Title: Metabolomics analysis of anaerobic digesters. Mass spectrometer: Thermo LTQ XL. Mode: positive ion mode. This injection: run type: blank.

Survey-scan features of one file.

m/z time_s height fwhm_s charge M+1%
77.004 718 6.5e3 22 - -
610.176 719 2.2e4 35 - -
146.094 719 1.6e4 6 - -
286.139 719 9.5e3 6 - -
269.106 719 6.1e3 15 - -
118.086 720 2.4e4 12 - -
120.966 721 4.9e4 37 - -
101.071 722 3.7e4 43 - -
105.042 722 1.9e4 13 - -
286.134 722 1.7e4 12 - -
243.287 722 1.0e4 26 - -
286.086 722 9.4e3 6 - -
463.302 722 8.8e3 12 - -
480.278 722 8.2e3 8 - -
174.886 722 6.2e3 10 - -
609.175 723 8.4e4 82 - -
289.113 723 2.6e4 12 - -
112.895 723 2.3e4 37 - -
285.973 723 1.8e4 197 - -
104.107 723 1.6e4 20 - -
290.106 724 1.1e4 14 - -
167.109 724 9.0e3 6 - -
207.158 724 8.0e3 19 - -
254.156 724 7.3e3 4 - -
65.019 724 5.6e3 9 - -
164.106 725 5.3e4 15 - -
237.979 725 7.2e3 8 - -
269.099 726 1.6e4 7 - -
136.940 727 3.1e5 95 - -
64.015 727 2.6e5 4 - -
256.939 727 8.3e3 7 - -
199.180 727 8.1e3 4 - -
268.103 728 5.3e4 19 - -
170.128 728 2.8e4 77 - -
310.092 728 1.6e4 41 - -
362.025 728 1.4e4 37 - -
458.346 728 1.3e4 55 - -
100.112 728 8.4e3 9 - -
288.121 728 1.7e4 19 - -
321.131 728 1.0e4 10 - -
